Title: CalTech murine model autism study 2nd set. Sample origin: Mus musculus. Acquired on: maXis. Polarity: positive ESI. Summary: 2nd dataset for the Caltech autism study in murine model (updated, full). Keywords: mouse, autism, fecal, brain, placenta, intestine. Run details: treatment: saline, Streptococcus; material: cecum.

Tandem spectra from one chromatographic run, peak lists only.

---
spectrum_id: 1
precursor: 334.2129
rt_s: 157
mz: [107.084, 117.077, 120.082, 123.045, 127.034, 149.062, 177.108, 179.083, 205.095, 205.134, 208.095, 243.113, 297.220, 299.196, 317.149, 318.103, 318.213, 325.152, 332.139, 332.170, 332.225, 334.212]
intensity: [21, 21, 53, 54, 23, 47, 42, 23, 41, 46, 20, 21, 36, 22, 20, 21, 22, 33, 33, 44, 35, 100]

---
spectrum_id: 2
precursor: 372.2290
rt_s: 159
mz: [84.082, 86.093, 110.075, 156.072, 166.084, 175.123, 193.084, 198.116, 201.116, 206.115, 211.091, 214.106, 216.128, 229.166, 230.135, 239.088, 329.201, 352.184, 355.149, 365.174, 370.223, 372.232]
intensity: [47, 20, 24, 32, 46, 20, 17, 19, 18, 48, 19, 38, 20, 23, 18, 18, 18, 30, 20, 18, 79, 100]

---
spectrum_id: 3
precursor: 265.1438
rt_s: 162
mz: [121.065, 121.098, 137.042, 137.094, 139.040, 144.096, 145.102, 148.115, 159.110, 161.096, 162.130, 173.132, 187.072, 191.111, 194.086, 203.113, 203.145, 210.094, 217.122, 247.132, 248.133, 265.141]
intensity: [20, 37, 18, 20, 22, 19, 17, 21, 26, 21, 19, 23, 23, 16, 19, 16, 16, 16, 19, 42, 17, 100]

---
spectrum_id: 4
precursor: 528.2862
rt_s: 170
mz: [86.098, 116.072, 120.082, 167.070, 175.092, 180.100, 198.139, 203.087, 207.069, 211.144, 213.123, 214.126, 242.109, 304.167, 401.124, 413.228, 510.214, 525.202, 525.259, 526.218, 526.260, 526.304]
intensity: [8, 7, 6, 5, 6, 7, 4, 6, 4, 4, 100, 13, 4, 4, 4, 4, 6, 6, 15, 11, 7, 14]

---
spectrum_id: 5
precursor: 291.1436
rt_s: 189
mz: [101.020, 101.060, 154.082, 156.075, 158.081, 159.119, 168.103, 170.107, 172.077, 197.129, 216.030, 221.081, 245.040, 257.178, 266.148, 271.726, 272.209, 273.110, 273.192, 275.166, 280.711, 289.220]
intensity: [18, 100, 14, 15, 19, 19, 30, 17, 19, 20, 18, 15, 17, 16, 17, 17, 15, 17, 16, 15, 22, 48]

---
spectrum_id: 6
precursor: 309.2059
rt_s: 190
mz: [95.061, 101.060, 117.067, 129.138, 132.077, 135.082, 139.108, 145.103, 153.126, 160.114, 163.116, 189.113, 218.121, 264.161, 273.187, 281.222, 289.176, 291.199, 292.201, 293.212, 307.160, 309.208]
intensity: [21, 40, 31, 31, 34, 28, 23, 27, 28, 21, 25, 25, 28, 26, 31, 23, 25, 58, 64, 24, 47, 100]

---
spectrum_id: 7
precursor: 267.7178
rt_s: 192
mz: [119.088, 131.089, 149.061, 149.101, 159.119, 188.115, 196.177, 202.138, 211.144, 220.142, 224.088, 232.187, 234.164, 237.197, 241.195, 250.183, 250.208, 251.159, 251.214, 258.719, 259.220, 266.110]
intensity: [20, 19, 18, 19, 18, 19, 17, 19, 17, 20, 20, 59, 25, 21, 55, 21, 100, 24, 20, 46, 36, 17]

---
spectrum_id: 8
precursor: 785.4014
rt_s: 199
mz: [132.084, 133.086, 213.123, 256.142, 260.138, 288.139, 289.142, 359.213, 382.171, 387.207, 388.207, 389.214, 399.200, 529.297, 545.286, 573.283, 574.283, 575.294, 782.278, 782.367, 783.294, 785.401]
intensity: [50, 4, 20, 4, 6, 34, 3, 4, 4, 46, 8, 3, 4, 4, 10, 26, 9, 4, 3, 5, 4, 100]

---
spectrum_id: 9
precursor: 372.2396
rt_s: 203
mz: [85.030, 107.049, 116.073, 119.084, 147.119, 149.100, 171.115, 182.088, 185.127, 191.072, 317.213, 325.205, 334.239, 344.261, 352.220, 353.263, 353.773, 357.162, 370.144, 370.206, 370.248, 372.241]
intensity: [22, 9, 12, 20, 19, 10, 11, 10, 13, 11, 9, 11, 15, 19, 16, 9, 16, 10, 13, 18, 11, 100]

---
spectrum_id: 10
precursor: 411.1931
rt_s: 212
mz: [143.080, 147.045, 149.060, 153.054, 175.078, 175.111, 177.055, 195.068, 196.065, 219.062, 235.152, 261.117, 291.118, 349.241, 377.211, 392.210, 393.268, 408.742, 409.164, 409.228, 409.276, 411.199]
intensity: [19, 39, 20, 26, 22, 19, 100, 53, 40, 23, 26, 17, 21, 19, 18, 17, 17, 16, 17, 60, 52, 78]

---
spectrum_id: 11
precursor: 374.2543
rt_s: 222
mz: [85.028, 107.048, 121.064, 121.105, 133.103, 135.116, 141.073, 158.096, 181.097, 226.119, 231.154, 267.196, 319.219, 321.246, 339.246, 355.248, 356.205, 357.166, 359.186, 372.236, 372.269, 374.254]
intensity: [8, 7, 10, 15, 8, 9, 7, 8, 7, 7, 10, 7, 10, 7, 8, 7, 7, 7, 8, 12, 10, 100]

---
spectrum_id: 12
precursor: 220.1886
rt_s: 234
mz: [86.098, 95.087, 105.068, 131.085, 133.098, 134.106, 134.997, 138.078, 145.100, 165.134, 166.128, 171.087, 172.135, 179.148, 183.119, 185.138, 188.155, 193.163, 197.164, 199.149, 211.146, 220.188]
intensity: [5, 5, 7, 12, 7, 7, 5, 5, 9, 10, 6, 6, 6, 6, 9, 8, 6, 14, 9, 11, 6, 100]

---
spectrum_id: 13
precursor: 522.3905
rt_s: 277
mz: [147.119, 149.133, 159.117, 173.133, 189.164, 199.150, 337.252, 357.251, 451.334, 452.336, 469.337, 484.310, 501.313, 503.296, 503.388, 504.378, 519.291, 519.322, 519.367, 520.287, 520.377, 522.389]
intensity: [28, 23, 26, 37, 29, 30, 36, 25, 39, 26, 50, 34, 24, 25, 27, 36, 31, 39, 28, 62, 25, 100]

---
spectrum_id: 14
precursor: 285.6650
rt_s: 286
mz: [145.099, 165.085, 196.092, 206.113, 212.801, 215.116, 218.126, 224.126, 229.090, 229.156, 233.129, 234.132, 237.089, 241.199, 242.139, 245.148, 260.145, 263.283, 267.144, 272.146, 274.157, 284.096]
intensity: [16, 11, 17, 22, 17, 31, 19, 100, 20, 11, 64, 19, 14, 12, 27, 23, 46, 15, 12, 30, 50, 12]

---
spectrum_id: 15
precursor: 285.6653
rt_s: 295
mz: [81.069, 135.110, 159.118, 183.087, 198.107, 206.112, 210.093, 210.122, 215.119, 220.125, 224.124, 225.128, 233.102, 233.130, 236.144, 242.138, 245.140, 254.149, 260.147, 263.153, 272.157, 274.160]
intensity: [9, 9, 8, 9, 9, 30, 8, 9, 35, 8, 100, 12, 12, 84, 13, 27, 10, 10, 19, 65, 56, 31]

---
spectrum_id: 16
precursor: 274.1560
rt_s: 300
mz: [117.065, 121.102, 125.095, 131.085, 131.972, 132.089, 138.059, 147.081, 149.137, 183.105, 197.136, 199.098, 206.102, 215.121, 233.129, 242.141, 247.114, 249.059, 255.219, 257.188, 270.117, 271.149]
intensity: [49, 47, 80, 83, 49, 56, 46, 78, 49, 47, 61, 71, 54, 81, 54, 53, 47, 64, 46, 100, 56, 71]

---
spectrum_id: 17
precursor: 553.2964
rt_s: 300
mz: [119.082, 121.101, 131.088, 137.060, 145.103, 159.117, 161.132, 184.077, 187.150, 209.131, 216.138, 376.243, 456.224, 499.286, 533.253, 538.319, 538.372, 550.282, 550.361, 551.272, 551.390, 553.294]
intensity: [6, 8, 7, 6, 5, 6, 7, 5, 7, 5, 5, 6, 5, 5, 5, 5, 5, 6, 7, 7, 23, 100]

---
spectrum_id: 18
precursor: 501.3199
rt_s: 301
mz: [133.100, 135.115, 145.102, 161.130, 187.148, 223.152, 382.317, 391.304, 409.315, 426.834, 455.315, 456.318, 467.324, 481.378, 483.307, 486.324, 487.341, 498.308, 498.355, 499.298, 499.352, 501.313]
intensity: [38, 37, 47, 42, 39, 38, 42, 44, 48, 61, 98, 36, 51, 42, 51, 83, 83, 45, 36, 100, 43, 80]

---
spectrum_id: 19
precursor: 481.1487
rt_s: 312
mz: [81.072, 92.054, 159.115, 242.062, 270.053, 286.047, 287.048, 315.050, 316.060, 331.082, 332.083, 411.284, 429.300, 434.327, 446.308, 464.323, 465.328, 478.317, 478.358, 479.278, 479.323, 481.149]
intensity: [4, 6, 7, 5, 6, 6, 4, 24, 11, 100, 15, 4, 7, 4, 6, 10, 5, 6, 4, 8, 6, 64]

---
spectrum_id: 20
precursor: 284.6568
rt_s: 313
mz: [95.086, 159.114, 170.083, 181.124, 210.114, 223.115, 232.119, 232.846, 235.138, 241.130, 243.130, 253.139, 256.826, 259.146, 262.140, 263.958, 264.165, 265.213, 271.151, 273.145, 275.024, 281.117]
intensity: [13, 13, 9, 9, 9, 100, 63, 9, 23, 42, 13, 36, 10, 10, 21, 10, 10, 13, 16, 9, 9, 10]

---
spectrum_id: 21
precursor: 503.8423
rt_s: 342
mz: [121.101, 159.117, 319.240, 355.286, 355.787, 394.308, 409.830, 410.334, 410.827, 418.836, 419.340, 419.853, 427.842, 428.346, 428.846, 429.346, 436.843, 437.348, 446.358, 485.318, 501.286, 501.366]
intensity: [5, 5, 7, 8, 6, 11, 85, 56, 12, 63, 44, 9, 100, 64, 21, 5, 14, 7, 6, 8, 6, 5]

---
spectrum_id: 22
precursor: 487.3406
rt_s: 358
mz: [119.087, 121.101, 123.117, 133.101, 147.117, 159.117, 161.133, 173.134, 175.147, 187.148, 189.165, 191.180, 221.153, 233.154, 395.331, 423.336, 441.339, 451.321, 469.331, 470.338, 485.330, 487.338]
intensity: [27, 22, 16, 17, 25, 27, 44, 27, 22, 34, 20, 28, 29, 18, 26, 19, 29, 43, 100, 31, 25, 63]

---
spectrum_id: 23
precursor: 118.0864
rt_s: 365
mz: [113.962, 118.087]
intensity: [3, 100]

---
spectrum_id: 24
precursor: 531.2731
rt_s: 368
mz: [118.085, 119.086, 120.089, 133.065, 135.080, 235.148, 263.127, 264.132, 307.116, 397.203, 411.183, 531.273]
intensity: [9, 100, 8, 13, 4, 2, 13, 3, 3, 4, 2, 24]

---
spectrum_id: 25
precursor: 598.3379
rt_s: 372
mz: [162.055, 163.055, 190.049, 191.053, 199.148, 208.061, 209.061, 210.065, 213.170, 245.155, 337.249, 355.263, 356.267, 373.275, 562.319, 563.326, 575.324, 577.335, 580.332, 595.362, 596.371, 598.339]
intensity: [57, 5, 19, 3, 2, 100, 11, 2, 2, 4, 2, 31, 8, 3, 5, 3, 2, 4, 5, 4, 3, 9]

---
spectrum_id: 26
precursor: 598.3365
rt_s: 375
mz: [146.062, 162.055, 163.058, 180.099, 190.050, 208.060, 209.064, 355.263, 356.265, 357.267, 562.312, 575.324, 580.328, 581.336, 596.420]
intensity: [2, 55, 4, 3, 16, 100, 11, 33, 11, 2, 3, 3, 5, 2, 2]

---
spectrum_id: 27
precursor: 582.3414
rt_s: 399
mz: [128.049, 146.060, 147.062, 174.055, 192.066, 193.069, 227.182, 355.262, 356.268, 546.325, 564.344, 582.344]
intensity: [4, 44, 3, 28, 100, 13, 2, 36, 10, 4, 4, 6]

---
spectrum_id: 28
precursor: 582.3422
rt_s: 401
mz: [128.049, 146.061, 147.064, 174.054, 192.065, 193.070, 355.264, 356.265, 373.275, 546.329, 547.322, 564.336, 582.339]
intensity: [2, 45, 4, 17, 100, 10, 38, 10, 3, 4, 2, 3, 3]

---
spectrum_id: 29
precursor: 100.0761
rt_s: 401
mz: [88.025, 90.949, 100.075]
intensity: [9, 17, 100]

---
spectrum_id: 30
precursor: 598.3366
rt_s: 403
mz: [133.102, 146.059, 158.080, 174.059, 192.065, 193.070, 207.008, 264.266, 265.270, 286.068, 339.251, 355.266, 506.285, 546.321, 554.299, 564.326, 582.342, 595.367, 596.312, 596.361, 596.411, 598.332]
intensity: [11, 44, 21, 12, 75, 20, 12, 22, 16, 100, 12, 37, 24, 14, 13, 18, 27, 16, 18, 23, 14, 80]
